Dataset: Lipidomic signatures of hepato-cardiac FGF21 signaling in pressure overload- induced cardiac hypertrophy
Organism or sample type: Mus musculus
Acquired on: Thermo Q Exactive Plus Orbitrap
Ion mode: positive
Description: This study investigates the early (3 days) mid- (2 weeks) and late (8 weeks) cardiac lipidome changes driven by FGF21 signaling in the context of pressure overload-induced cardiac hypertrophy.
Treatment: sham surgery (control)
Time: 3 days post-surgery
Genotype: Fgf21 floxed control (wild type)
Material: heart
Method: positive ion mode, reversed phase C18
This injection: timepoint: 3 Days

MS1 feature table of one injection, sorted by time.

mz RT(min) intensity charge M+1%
758.6064 13.93 1.4e6 1 45
732.5910 13.93 1.3e6 1 41
776.6531 13.93 8.9e5 1 46
596.5982 13.93 7.4e5 1 42
820.6636 13.93 5.1e5 - -
780.5885 13.93 2.2e5 - -
754.5727 13.93 2.2e5 - -
802.6700 13.95 5.9e5 1 47
744.5928 13.95 4.6e5 - -
912.7074 13.95 2.3e5 1 57
827.6183 13.95 2.0e5 - -
834.6360 13.95 1.6e5 - -
770.6509 13.95 9.7e4 - -
690.6875 13.95 8.6e4 - -
721.7181 13.96 1.5e6 1 50
624.6404 13.96 1.4e6 1 37
735.7339 13.96 1.2e6 1 47
692.6663 13.96 1.1e6 1 44
656.5943 13.96 9.7e5 - -
856.6785 13.96 7.6e5 1 48
638.6560 13.96 6.7e5 - -
678.6507 13.96 6.1e5 - -
693.6871 13.96 4.7e5 - -
838.6319 13.96 3.6e5 - -
914.7236 13.96 2.8e5 - -
676.6716 13.96 1.7e5 1 54
176.1280 13.96 1.3e5 - -
518.3321 13.96 8.5e4 - -
529.4397 13.96 7.6e4 - -
722.5274 13.99 1.5e6 1 49
918.6941 13.99 9.3e5 1 56
680.4804 13.99 5.3e5 1 45
804.7045 13.99 5.2e5 1 26
550.6284 13.99 4.3e5 - -
736.5432 13.99 4.1e5 1 52
625.6325 13.99 7.6e4 - -
841.7147 14.01 6.2e5 1 57
778.5537 14.01 1.3e5 1 53
760.6219 14.02 4.8e5 1 50
651.5348 14.02 1.2e5 - -
184.0731 14.03 1.0e6 - -
537.5354 14.03 6.4e5 1 36
640.5875 14.03 4.2e5 1 46
873.7525 14.03 3.8e5 - -
844.6609 14.03 1.9e5 - -
746.6421 14.03 1.7e5 1 45
540.5350 14.03 1.4e5 - -
854.6580 14.03 1.3e5 - -
772.6238 14.07 1.9e6 - -
818.6632 14.07 1.3e6 1 52
785.6198 14.07 9.4e5 - -
197.0806 14.07 7.9e5 - -
828.6836 14.07 6.5e5 1 47
666.6030 14.07 6.2e5 1 43
774.6335 14.07 3.2e5 - -
596.6092 14.07 2.5e5 1 42
784.6225 14.07 2.0e5 - -
810.6381 14.07 1.7e5 - -
626.6471 14.07 1.1e5 - -
330.2638 14.07 8.1e4 - -
668.6939 14.07 7.8e4 - -
575.5032 14.10 2.5e5 - -
158.1538 14.10 1.6e5 - -
922.6597 14.10 1.3e5 1 69
589.5668 14.10 1.2e5 - -
866.6612 14.10 1.0e5 - -
749.7496 14.13 1.8e6 1 51
706.6824 14.13 1.5e6 1 46
707.7030 14.13 8.3e5 - -
894.6947 14.13 4.2e5 1 54
551.6318 14.13 1.9e5 - -
874.6532 14.13 1.8e5 1 54
920.7103 14.13 1.1e5 - -
352.2324 14.13 7.9e4 - -
654.6392 14.16 4.5e5 - -
828.6487 14.16 3.2e5 - -
812.6981 14.19 1.7e6 - -
834.6788 14.19 7.8e5 - -
802.6332 14.19 6.1e5 1 48
577.5195 14.19 2.2e5 - -
824.6141 14.19 1.1e5 - -
728.6040 14.19 1.0e5 - -
852.6481 14.21 8.9e5 1 56
795.6294 14.21 4.1e5 - -
896.7113 14.21 1.2e5 1 61
870.6950 14.23 2.0e6 1 55
670.6124 14.23 1.5e6 1 41
735.7345 14.23 1.5e6 1 50
749.7504 14.23 1.2e6 - -
706.6828 14.23 9.9e5 - -
692.6670 14.23 6.7e5 - -
878.6627 14.23 1.7e5 - -
836.6549 14.25 1.9e5 1 66
892.6771 14.25 1.7e5 1 65
819.7237 14.26 1.6e5 - -
764.5247 14.26 1.2e5 - -
385.2733 14.26 8.1e4 - -
879.7338 14.28 1.2e5 - -
838.6165 14.29 2.1e5 - -
792.6293 14.29 1.4e5 - -
1074.7896 14.29 1.3e5 1 76
828.6486 14.30 4.8e5 1 50
906.2598 14.30 2.3e5 1 88
850.6298 14.30 1.1e5 - -
650.6456 14.32 4.4e5 1 49
851.6982 14.32 3.5e5 1 54
882.7087 14.33 3.5e5 1 51
832.6793 14.33 2.6e5 1 52
868.6935 14.33 2.2e5 1 67
846.6378 14.33 2.2e5 1 58
793.6125 14.33 1.7e5 - -
911.7601 14.33 1.2e5 1 64
624.6297 14.35 6.2e5 1 44
225.2090 14.35 4.6e5 - -
180.1017 14.35 9.6e4 - -
337.2729 14.35 9.4e4 - -
238.2123 14.35 7.7e4 - -
858.6951 14.36 2.4e5 1 54
227.2060 14.36 1.5e5 - -
662.6452 14.38 5.5e5 1 45
644.6343 14.38 2.9e5 1 43
1070.8372 14.38 1.9e5 1 66
213.1904 14.38 1.4e5 - -
668.6555 14.40 1.2e6 1 48
577.5193 14.40 7.9e5 1 40
1028.7894 14.40 6.3e5 1 60
1033.7445 14.40 3.0e5 1 63
1112.8837 14.40 1.8e5 - -
1098.8680 14.40 1.8e5 1 70
694.6825 14.41 1.3e6 1 44
659.6140 14.41 1.1e6 - -
695.7028 14.41 5.9e5 - -
680.6668 14.41 5.8e5 - -
786.6376 14.41 2.7e5 - -
1117.8884 14.41 2.3e5 - -
282.2787 14.41 2.2e5 - -
374.2532 14.41 2.0e5 - -
854.6627 14.41 1.9e5 - -
348.2375 14.41 1.5e5 - -
376.2688 14.41 1.4e5 - -
176.1392 14.41 1.3e5 - -
826.7127 14.41 1.3e5 - -
372.2738 14.41 1.2e5 - -
506.3323 14.41 1.1e5 - -
448.3266 14.41 1.0e5 - -
386.2896 14.41 9.3e4 - -
472.3268 14.41 8.6e4 - -
812.6578 14.45 1.9e6 - -
835.5998 14.45 1.4e6 1 50
624.6285 14.45 9.1e5 1 48
841.6807 14.45 8.4e5 - -
651.5346 14.45 3.1e5 - -
778.5900 14.45 3.0e5 - -
151.0752 14.45 2.7e5 - -
360.2377 14.45 2.2e5 - -
390.2845 14.45 2.0e5 - -
434.3109 14.45 1.9e5 - -
408.2952 14.45 1.8e5 - -
460.3266 14.45 1.7e5 - -
420.2951 14.45 1.7e5 - -
416.3002 14.45 1.6e5 - -
842.6627 14.45 1.5e5 - -
490.3372 14.45 1.4e5 - -
358.2584 14.45 1.4e5 - -
402.2482 14.45 1.3e5 - -
502.3368 14.45 1.3e5 - -
474.3059 14.45 1.3e5 - -
488.3216 14.45 1.3e5 - -
460.2902 14.45 1.3e5 - -
464.3216 14.45 1.2e5 - -
394.2795 14.45 1.2e5 - -
386.2533 14.45 1.1e5 - -
458.3474 14.45 1.1e5 - -
516.3531 14.45 1.1e5 - -
444.2952 14.45 1.1e5 - -
446.2745 14.45 1.0e5 - -
330.2274 14.45 9.7e4 - -
236.1642 14.45 9.6e4 - -
601.5198 14.45 9.4e4 - -
518.3320 14.45 9.3e4 - -
462.3422 14.45 9.2e4 - -
272.1851 14.45 9.1e4 - -
548.3788 14.45 8.9e4 - -
773.6535 14.45 8.9e4 - -
597.6014 14.45 8.7e4 - -
380.2638 14.45 8.6e4 - -
418.2432 14.45 8.5e4 - -
492.3529 14.45 8.3e4 - -
326.3778 14.45 7.9e4 - -
414.3211 14.45 7.8e4 - -
433.2986 14.45 7.8e4 - -
197.1171 14.45 7.7e4 - -
442.3161 14.45 7.4e4 - -
408.3681 14.45 7.4e4 - -
796.6330 14.48 1.6e6 - -
406.2795 14.48 2.0e5 - -
804.6853 14.48 1.7e5 - -
884.7107 14.48 1.5e5 1 62
830.6994 14.48 1.4e5 1 63
529.4398 14.48 1.2e5 - -
